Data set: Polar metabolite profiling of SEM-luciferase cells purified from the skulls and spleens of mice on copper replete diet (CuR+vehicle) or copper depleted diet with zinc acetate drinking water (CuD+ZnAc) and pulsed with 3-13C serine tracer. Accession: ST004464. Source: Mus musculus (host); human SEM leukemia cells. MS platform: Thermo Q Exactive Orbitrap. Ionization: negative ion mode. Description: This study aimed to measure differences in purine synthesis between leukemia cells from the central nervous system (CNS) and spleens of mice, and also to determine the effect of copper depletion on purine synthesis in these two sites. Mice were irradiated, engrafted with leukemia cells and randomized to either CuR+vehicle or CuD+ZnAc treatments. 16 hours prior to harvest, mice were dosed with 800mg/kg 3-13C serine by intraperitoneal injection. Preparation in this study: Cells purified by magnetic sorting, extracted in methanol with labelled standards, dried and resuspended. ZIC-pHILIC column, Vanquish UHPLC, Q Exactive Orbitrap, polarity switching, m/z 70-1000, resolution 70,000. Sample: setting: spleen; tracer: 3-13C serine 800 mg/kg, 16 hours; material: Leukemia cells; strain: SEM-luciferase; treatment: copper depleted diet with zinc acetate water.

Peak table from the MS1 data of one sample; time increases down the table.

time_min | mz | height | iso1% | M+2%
9.76 | 157.087 | 1.9e5 | - | -
9.76 | 290.991 | 1.8e5 | - | -
9.76 | 201.982 | 1.7e5 | - | -
9.76 | 193.015 | 1.5e5 | - | -
9.78 | 197.978 | 1.1e6 | - | -
9.78 | 175.017 | 1.0e6 | - | -
9.78 | 297.884 | 9.4e5 | - | -
9.78 | 209.020 | 5.2e5 | - | -
9.78 | 161.994 | 4.0e5 | - | -
9.78 | 159.067 | 2.5e5 | - | -
9.78 | 281.249 | 2.3e5 | - | -
9.78 | 182.994 | 2.2e5 | - | -
9.78 | 205.036 | 2.2e5 | - | -
9.78 | 337.332 | 2.2e5 | - | -
9.78 | 135.045 | 1.9e5 | - | -
9.78 | 297.245 | 1.6e5 | - | -
9.78 | 87.020 | 1.4e5 | - | -
9.80 | 153.992 | 4.4e5 | - | -
9.80 | 294.084 | 4.3e5 | - | -
9.80 | 223.025 | 4.0e5 | - | -
9.80 | 285.026 | 3.5e5 | - | -
9.80 | 203.020 | 2.9e5 | - | -
9.80 | 154.948 | 1.5e5 | - | -
9.80 | 426.071 | 1.4e5 | - | -
9.82 | 110.025 | 1.8e6 | - | -
9.82 | 198.005 | 3.0e5 | - | -
9.82 | 197.913 | 2.8e5 | - | -
9.82 | 335.977 | 2.3e5 | - | -
9.82 | 124.023 | 1.7e5 | - | -
9.82 | 139.023 | 1.4e5 | - | -
9.84 | 173.082 | 3.1e5 | - | -
9.84 | 579.964 | 2.5e5 | - | -
9.84 | 143.072 | 1.8e5 | - | -
9.84 | 94.030 | 1.5e5 | - | -
9.84 | 194.046 | 1.5e5 | - | -
9.86 | 237.989 | 1.3e6 | - | -
9.86 | 154.003 | 4.7e5 | - | -
9.86 | 310.979 | 4.1e5 | - | -
9.86 | 379.967 | 2.9e5 | - | -
9.86 | 200.998 | 2.7e5 | - | -
9.86 | 357.949 | 2.7e5 | - | -
9.86 | 378.038 | 2.7e5 | - | -
9.86 | 382.966 | 2.6e5 | - | -
9.86 | 455.086 | 2.3e5 | - | -
9.86 | 229.013 | 1.7e5 | - | -
9.86 | 154.050 | 1.7e5 | - | -
9.86 | 233.012 | 1.5e5 | - | -
9.88 | 396.972 | 6.1e5 | - | -
9.88 | 259.971 | 4.9e5 | - | -
9.88 | 307.008 | 4.8e5 | - | -
9.88 | 132.947 | 3.7e5 | - | -
9.88 | 537.055 | 2.4e5 | - | -
9.88 | 511.076 | 1.9e5 | - | -
9.88 | 144.002 | 1.9e5 | - | -
9.90 | 103.004 | 1.8e6 | - | -
9.90 | 288.997 | 1.1e6 | - | -
9.90 | 322.046 | 5.7e5 | - | -
9.90 | 521.060 | 3.8e5 | - | -
9.90 | 304.992 | 3.5e5 | - | -
9.90 | 424.952 | 2.7e5 | - | -
9.90 | 101.061 | 2.4e5 | - | -
9.90 | 113.992 | 1.7e5 | - | -
9.92 | 291.009 | 2.4e5 | - | -
9.92 | 248.979 | 2.3e5 | - | -
9.92 | 136.950 | 2.2e5 | - | -
9.92 | 254.914 | 1.7e5 | - | -
9.94 | 118.952 | 9.2e5 | - | -
9.94 | 412.884 | 4.2e5 | - | -
9.94 | 219.979 | 2.4e5 | - | -
9.96 | 395.029 | 1.6e6 | 14 | -
9.96 | 314.906 | 6.4e5 | - | -
9.96 | 198.918 | 5.5e5 | - | -
9.96 | 98.974 | 4.4e5 | - | -
9.96 | 273.002 | 4.1e5 | - | -
9.96 | 292.924 | 3.9e5 | - | -
9.96 | 333.060 | 3.3e5 | - | -
9.96 | 259.023 | 3.2e5 | - | -
9.96 | 230.968 | 3.0e5 | - | -
9.96 | 202.036 | 2.7e5 | - | -
9.96 | 313.165 | 2.5e5 | - | -
9.96 | 237.125 | 2.5e5 | - | -
9.96 | 335.044 | 2.3e5 | - | -
9.98 | 197.998 | 9.0e5 | - | -
9.98 | 174.947 | 6.9e5 | - | -
9.98 | 394.032 | 4.4e5 | - | -
9.98 | 158.926 | 3.0e5 | - | -
9.98 | 114.936 | 2.0e5 | - | -
9.98 | 129.015 | 1.9e5 | - | -
9.98 | 180.953 | 1.7e5 | - | -
10.00 | 393.013 | 1.9e6 | 16 | -
10.00 | 216.929 | 1.7e6 | - | -
10.00 | 492.944 | 1.6e6 | 15 | -
10.00 | 376.022 | 9.6e5 | - | -
10.00 | 294.984 | 5.9e5 | - | -
10.00 | 96.973 | 2.8e5 | - | -
10.00 | 96.967 | 2.7e5 | - | -
10.00 | 279.073 | 2.5e5 | - | -
10.01 | 177.004 | 1.0e6 | - | -
10.01 | 337.042 | 7.9e5 | - | -
10.01 | 366.041 | 7.8e5 | - | -
